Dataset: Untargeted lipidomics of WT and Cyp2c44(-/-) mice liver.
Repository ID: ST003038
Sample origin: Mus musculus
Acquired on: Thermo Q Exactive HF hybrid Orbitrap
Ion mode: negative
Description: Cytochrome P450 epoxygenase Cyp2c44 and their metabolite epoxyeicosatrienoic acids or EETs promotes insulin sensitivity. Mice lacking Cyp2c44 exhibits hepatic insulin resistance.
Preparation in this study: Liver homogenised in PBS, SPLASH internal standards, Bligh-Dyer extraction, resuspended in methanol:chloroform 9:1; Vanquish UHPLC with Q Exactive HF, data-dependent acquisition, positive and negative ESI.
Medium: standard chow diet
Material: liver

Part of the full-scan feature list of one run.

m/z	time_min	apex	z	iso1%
215.1290	0.48	3.1e5	-	-
257.1395	0.48	3.1e5	-	-
287.1138	0.48	3.1e5	-	-
205.1599	0.48	2.9e5	-	-
311.1508	0.48	2.8e5	-	-
243.0875	0.48	2.5e5	-	-
259.1338	0.48	2.5e5	-	-
217.1235	0.48	2.4e5	-	-
219.0876	0.48	2.4e5	-	-
293.1400	0.48	2.3e5	-	-
265.1083	0.48	2.3e5	-	-
279.1609	0.48	2.3e5	-	-
271.1553	0.48	2.3e5	-	-
287.1503	0.48	2.2e5	-	-
232.1475	0.48	2.2e5	-	-
275.1142	0.48	2.2e5	-	-
243.1390	0.48	2.0e5	-	-
257.1910	0.48	1.9e5	-	-
303.2190	0.48	1.9e5	-	-
311.1145	0.48	1.9e5	-	-
239.2019	0.48	1.8e5	-	-
241.0721	0.48	1.8e5	-	-
285.0982	0.48	1.8e5	-	-
343.1403	0.48	1.8e5	-	-
299.2598	0.48	1.8e5	-	-
229.0718	0.48	1.8e5	-	-
309.1351	0.48	1.7e5	-	-
229.1451	0.48	1.7e5	-	-
222.1265	0.48	1.7e5	-	-
243.1602	0.48	1.7e5	-	-
231.1241	0.48	1.7e5	-	-
323.1507	0.48	1.6e5	-	-
309.1716	0.48	1.6e5	-	-
361.2239	0.48	1.6e5	-	-
271.1705	0.48	1.6e5	-	-
319.1920	0.48	1.6e5	-	-
463.3073	0.48	1.5e5	-	-
272.2001	0.48	1.5e5	-	-
210.0900	0.48	1.4e5	-	-
291.1459	0.48	1.4e5	-	-
253.1814	0.48	1.4e5	-	-
317.1975	0.48	1.4e5	-	-
357.1562	0.48	1.4e5	-	-
311.2961	0.48	1.4e5	-	-
279.2514	0.48	1.3e5	-	-
537.4893	0.48	1.3e5	-	-
289.1812	0.48	1.3e5	-	-
273.2078	0.48	1.3e5	-	-
360.2159	0.48	1.3e5	-	-
214.1088	0.48	1.2e5	-	-
213.1862	0.48	1.2e5	-	-
248.1428	0.48	1.2e5	-	-
281.2133	0.48	1.2e5	-	-
247.0976	0.48	1.2e5	-	-
343.2281	0.48	1.1e5	-	-
327.1822	0.48	1.1e5	-	-
227.2018	0.50	1.1e6	1	16
201.0771	0.50	5.9e5	-	-
257.1031	0.50	5.3e5	-	-
201.1135	0.50	5.1e5	-	-
247.1341	0.50	4.7e5	-	-
235.0977	0.50	4.7e5	-	-
237.1499	0.50	4.6e5	-	-
263.1289	0.50	4.4e5	-	-
297.1350	0.50	4.4e5	1	17
205.1083	0.50	4.2e5	-	-
231.1392	0.50	4.2e5	-	-
259.1186	0.50	4.0e5	-	-
253.1450	0.50	3.4e5	-	-
227.1655	0.50	2.8e5	-	-
237.0770	0.50	2.4e5	-	-
331.1405	0.50	2.3e5	-	-
257.1758	0.50	2.2e5	-	-
357.1925	0.50	2.0e5	-	-
315.1817	0.50	1.8e5	-	-
339.1453	0.50	1.8e5	-	-
271.1917	0.50	1.7e5	-	-
271.0825	0.50	1.7e5	-	-
273.1713	0.50	1.7e5	-	-
245.1395	0.50	1.6e5	-	-
337.1664	0.50	1.5e5	-	-
303.1608	0.50	1.4e5	-	-
287.1653	0.50	1.4e5	-	-
291.1242	0.50	1.3e5	-	-
293.1764	0.50	1.2e5	-	-
263.0925	0.50	1.1e5	-	-
210.0596	0.52	7.5e5	-	-
206.1314	0.52	4.6e5	-	-
210.1264	0.52	4.2e5	-	-
267.1967	0.52	3.6e5	-	-
245.1549	0.52	2.6e5	-	-
207.0665	0.52	2.5e5	-	-
221.1550	0.52	2.0e5	-	-
236.1063	0.52	1.6e5	-	-
255.3076	0.52	1.5e5	-	-
317.1763	0.52	1.3e5	-	-
259.1549	0.52	1.3e5	-	-
281.3346	0.52	1.0e5	-	-
305.1764	0.54	1.2e6	1	20
327.8322	0.60	1.2e5	-	-
297.8282	0.60	1.2e5	-	-
214.8803	0.62	1.8e5	-	-
298.8362	0.62	1.8e5	-	-
210.8846	0.64	4.6e5	-	-
212.8823	0.64	3.3e5	-	-
232.7643	0.64	3.3e5	-	-
234.7619	0.64	2.3e5	-	-
230.7667	0.64	1.9e5	-	-
343.8208	0.64	1.1e5	-	-
476.7767	0.66	1.2e5	-	-
316.8022	0.68	2.0e5	-	-
318.7991	0.70	1.2e5	-	-
472.8343	0.76	1.0e5	-	-
225.8979	0.90	2.7e5	-	-
215.8689	0.93	2.1e5	-	-
217.8659	0.95	1.4e5	-	-
231.9321	1.21	5.7e5	-	-
394.8910	1.29	5.6e5	-	-
326.9039	1.29	3.7e5	-	-
530.8668	1.29	2.3e5	-	-
787.8463	1.30	4.1e5	-	-
333.9385	1.30	3.3e5	-	-
462.8789	1.30	3.3e5	-	-
213.0154	1.30	3.0e5	-	-
691.3807	1.30	2.7e5	2	63
364.8785	1.30	2.5e5	-	-
962.8282	1.30	2.2e5	-	-
706.8132	1.30	2.2e5	-	-
598.8529	1.30	1.9e5	-	-
720.7893	1.30	1.4e5	-	-
289.0681	1.30	1.3e5	-	-
1070.7560	1.30	1.2e5	-	-
850.8194	1.32	1.2e6	1	22
944.8097	1.32	1.1e6	1	19
730.8183	1.32	1.1e6	1	14
690.8790	1.32	1.0e6	1	16
662.8303	1.32	9.5e5	-	-
698.8660	1.32	9.3e5	1	15
758.8667	1.32	8.5e5	-	-
732.8599	1.32	8.1e5	1	20
798.8060	1.32	7.8e5	1	19
918.8064	1.32	7.6e5	1	21
622.8912	1.32	7.1e5	-	-
756.8214	1.32	7.0e5	1	29
620.8457	1.32	7.0e5	-	-
800.8477	1.32	6.7e5	-	-
766.8537	1.32	6.5e5	-	-
826.8547	1.32	6.3e5	-	-
664.8720	1.32	6.2e5	-	-
824.8095	1.32	6.2e5	1	33
866.7934	1.32	6.1e5	-	-
484.8710	1.32	5.9e5	-	-
834.8419	1.32	5.6e5	-	-
753.8519	1.32	5.4e5	-	-
727.8452	1.32	5.3e5	1	39
719.8586	1.32	5.2e5	1	44
693.8513	1.32	5.1e5	-	-
1012.7972	1.32	5.1e5	-	-
651.8707	1.32	4.9e5	1	40
868.8358	1.32	4.8e5	-	-
761.8399	1.32	4.8e5	1	37
892.7972	1.32	4.6e5	1	35
596.8399	1.32	4.1e5	-	-
829.8270	1.32	3.9e5	-	-
706.8530	1.32	3.8e5	-	-
934.7811	1.32	3.7e5	-	-
664.8271	1.32	3.7e5	-	-
1064.8116	1.32	3.6e5	-	-
636.8271	1.32	3.5e5	-	-
795.8332	1.32	3.4e5	1	62
986.7938	1.32	3.3e5	-	-
500.8534	1.32	3.3e5	-	-
1080.7841	1.32	3.3e5	-	-
902.8284	1.32	3.2e5	-	-
863.8197	1.32	3.2e5	-	-
630.8788	1.32	3.2e5	-	-
855.8341	1.32	3.2e5	-	-
821.8401	1.32	3.2e5	-	-
237.0383	1.32	3.2e5	-	-
923.8216	1.32	3.0e5	-	-
659.8574	1.32	2.8e5	1	52
1132.7975	1.32	2.8e5	-	-
868.7911	1.32	2.8e5	-	-
767.3570	1.32	2.7e5	-	-
570.8368	1.32	2.7e5	-	-
725.3747	1.32	2.7e5	-	-
699.3682	1.32	2.7e5	2	53
392.8783	1.32	2.6e5	-	-
617.8760	1.32	2.6e5	-	-
840.7885	1.32	2.6e5	-	-
897.8148	1.32	2.6e5	-	-
936.8246	1.32	2.6e5	-	-
801.3500	1.32	2.5e5	-	-
748.8367	1.32	2.4e5	-	-
638.8245	1.32	2.4e5	-	-
842.8294	1.32	2.4e5	-	-
1004.8128	1.32	2.3e5	-	-
769.8261	1.32	2.3e5	-	-
667.9069	1.32	2.3e5	-	-
793.3621	1.32	2.3e5	-	-
970.8171	1.32	2.2e5	-	-
502.8499	1.32	2.2e5	-	-
759.3689	1.32	2.2e5	-	-
298.8880	1.32	2.2e5	-	-
1038.8045	1.32	2.1e5	-	-
623.3927	1.32	2.1e5	-	-
774.8000	1.32	2.0e5	-	-
1054.7802	1.32	2.0e5	-	-
835.3440	1.32	2.0e5	-	-
318.3560	1.32	2.0e5	-	-
735.8324	1.32	2.0e5	-	-
701.8388	1.32	2.0e5	-	-
657.3864	1.32	1.9e5	-	-
816.8220	1.32	1.9e5	-	-
315.5502	1.32	1.9e5	-	-
265.9507	1.32	1.9e5	-	-
882.7676	1.32	1.8e5	-	-
790.8181	1.32	1.8e5	-	-
722.8308	1.32	1.8e5	-	-
736.8311	1.32	1.8e5	-	-
599.9190	1.32	1.7e5	-	-
366.8755	1.32	1.7e5	-	-
827.3562	1.32	1.6e5	-	-
610.8166	1.32	1.6e5	-	-
754.3545	1.32	1.6e5	-	-
249.9398	1.32	1.5e5	-	-
936.7780	1.32	1.5e5	-	-
908.7746	1.32	1.5e5	-	-
965.8025	1.32	1.5e5	-	-
667.8450	1.32	1.5e5	-	-
871.8075	1.32	1.5e5	-	-
796.3365	1.32	1.4e5	2	145
622.8453	1.32	1.3e5	-	-
1030.8169	1.32	1.3e5	-	-
554.8570	1.32	1.3e5	-	-
869.3371	1.32	1.2e5	-	-
788.7769	1.32	1.1e5	-	-
526.8555	1.34	1.0e6	-	-
594.8425	1.34	9.8e5	-	-
458.8683	1.34	9.7e5	-	-
240.9289	1.34	8.2e5	-	-
996.8236	1.34	7.2e5	1	24
688.8335	1.34	7.2e5	1	37
552.8587	1.34	7.0e5	-	-
263.0974	1.34	4.8e5	-	-
685.8645	1.34	4.5e5	1	44
416.8838	1.34	4.1e5	-	-
528.8526	1.34	3.9e5	-	-
894.8422	1.34	3.6e5	-	-
568.8400	1.34	3.3e5	-	-
960.7846	1.34	3.3e5	-	-
432.8658	1.34	3.3e5	-	-
704.8136	1.34	3.1e5	-	-
395.9576	1.34	2.9e5	-	-
774.8411	1.34	2.9e5	-	-
296.8908	1.34	2.7e5	-	-
401.9257	1.34	2.6e5	-	-
1002.7686	1.34	2.6e5	-	-
733.3619	1.34	2.6e5	2	62
531.9326	1.34	2.5e5	-	-
772.8012	1.34	2.4e5	-	-
225.0619	1.34	2.4e5	-	-
469.9141	1.34	2.3e5	-	-
327.9704	1.34	2.3e5	-	-
324.8910	1.34	2.3e5	-	-
1028.7718	1.34	2.2e5	-	-
665.3745	1.34	2.2e5	-	-
746.7919	1.34	2.1e5	-	-
889.8281	1.34	2.1e5	-	-
680.8493	1.34	2.1e5	-	-
305.0260	1.34	2.0e5	-	-
610.9425	1.34	2.0e5	-	-
607.0108	1.34	2.0e5	-	-
434.8623	1.34	1.9e5	-	-
803.8198	1.34	1.9e5	-	-
814.7801	1.34	1.8e5	-	-
625.8639	1.34	1.7e5	-	-
999.7967	1.34	1.7e5	-	-
652.8010	1.34	1.7e5	-	-
678.8044	1.34	1.6e5	-	-
856.7643	1.34	1.5e5	-	-
1148.7716	1.34	1.4e5	-	-
666.8403	1.34	1.4e5	-	-
259.9822	1.34	1.4e5	-	-
950.7545	1.34	1.4e5	-	-
842.7867	1.34	1.3e5	-	-
474.8423	1.34	1.3e5	-	-
584.8137	1.34	1.3e5	-	-
957.8155	1.34	1.1e5	-	-
396.8921	1.34	1.0e5	-	-
267.0736	1.36	1.3e6	1	9
203.0189	1.36	1.0e6	-	-
292.9883	1.36	7.7e5	-	-
390.8811	1.36	7.4e5	-	-
322.8938	1.36	4.6e5	-	-
335.0618	1.36	4.6e5	-	-
219.0137	1.36	4.4e5	-	-
406.9816	1.36	4.2e5	-	-
474.9687	1.36	3.8e5	-	-
460.8654	1.36	3.5e5	-	-
360.9757	1.36	3.5e5	-	-
312.0961	1.36	3.3e5	-	-
281.1088	1.36	3.1e5	-	-
348.8966	1.36	3.1e5	-	-
403.0487	1.36	2.9e5	-	-
471.0359	1.36	2.7e5	-	-
428.9625	1.36	2.7e5	-	-
496.9502	1.36	2.4e5	-	-
338.9940	1.36	2.4e5	-	-
463.9445	1.36	2.2e5	-	-
564.9373	1.36	2.1e5	-	-
539.0240	1.36	1.9e5	-	-
254.9057	1.36	1.9e5	-	-
910.8173	1.36	1.8e5	-	-
542.9563	1.36	1.8e5	-	-
632.9243	1.36	1.5e5	-	-
542.8297	1.36	1.4e5	-	-
678.9305	1.36	1.4e5	-	-
200.1198	1.36	1.3e5	-	-
363.0681	1.36	1.2e5	-	-
287.0015	1.38	2.9e5	-	-
308.9835	1.38	2.3e5	-	-
243.0623	1.38	1.5e5	-	-
232.0592	1.38	1.1e5	-	-
205.0232	1.40	1.7e5	-	-
337.0704	1.47	8.9e5	-	-
247.0825	1.47	8.0e5	-	-
263.1138	1.47	7.9e5	-	-
212.9795	1.47	7.8e5	-	-
289.0935	1.47	7.5e5	-	-
259.0824	1.47	5.7e5	-	-
321.1202	1.47	5.6e5	-	-
275.0775	1.47	5.3e5	-	-
287.0778	1.47	5.2e5	-	-
329.0888	1.47	3.4e5	-	-
263.0773	1.47	2.6e5	-	-
333.1202	1.49	1.3e6	-	-
305.1250	1.49	1.3e6	-	-
345.1199	1.49	1.3e6	-	-
401.1460	1.49	1.2e6	-	-
245.1032	1.49	1.2e6	-	-
303.1457	1.49	1.2e6	-	-
357.1201	1.49	1.2e6	-	-
255.0877	1.49	1.2e6	-	-
431.1567	1.49	1.1e6	-	-
243.0876	1.49	1.1e6	-	-
217.1083	1.49	1.0e6	-	-
387.1305	1.49	1.0e6	-	-
301.0937	1.49	1.0e6	-	-
305.1614	1.49	1.0e6	-	-
331.1045	1.49	9.1e5	-	-
371.0969	1.49	8.9e5	-	-
231.0876	1.49	8.9e5	-	-
275.1503	1.49	8.6e5	-	-
241.0723	1.49	7.7e5	-	-
457.1718	1.49	7.6e5	-	-
213.0772	1.49	7.3e5	-	-
271.0826	1.49	7.3e5	-	-
311.1150	1.49	6.9e5	-	-
291.0646	1.49	6.6e5	-	-
291.1091	1.49	6.6e5	-	-
417.1421	1.49	6.4e5	-	-
233.1033	1.49	6.3e5	-	-
343.1043	1.49	6.3e5	-	-
293.0802	1.49	6.2e5	-	-
319.1044	1.49	6.1e5	-	-
237.0771	1.49	6.1e5	-	-
385.1135	1.49	6.1e5	-	-
421.1733	1.49	6.1e5	-	-
321.1562	1.49	6.0e5	-	-
397.1510	1.49	5.9e5	-	-
313.0942	1.49	5.9e5	-	-
373.1150	1.49	5.8e5	-	-
399.1299	1.49	5.5e5	-	-
203.0928	1.49	5.0e5	-	-
283.0836	1.49	4.9e5	-	-
407.1577	1.49	4.9e5	-	-
473.1665	1.49	4.7e5	-	-
247.1189	1.49	4.6e5	-	-
403.1267	1.49	4.5e5	-	-
229.0719	1.49	4.5e5	-	-
226.9949	1.49	3.8e5	-	-
363.1315	1.49	3.8e5	-	-
441.1396	1.49	3.6e5	-	-
415.1250	1.49	3.5e5	-	-
209.0822	1.49	3.5e5	-	-
471.1497	1.49	3.3e5	-	-
405.1415	1.49	3.2e5	-	-
307.1408	1.49	3.0e5	-	-
299.0785	1.49	2.9e5	-	-
285.1348	1.51	1.4e6	-	-
457.2086	1.51	1.3e6	1	25
331.1771	1.51	1.3e6	-	-
363.2033	1.51	1.2e6	-	-
243.1239	1.51	1.2e6	-	-
503.2145	1.51	1.2e6	-	-
491.2508	1.51	1.2e6	-	-
421.2095	1.51	1.2e6	-	-
349.1516	1.51	1.2e6	-	-
489.1990	1.51	1.2e6	-	-
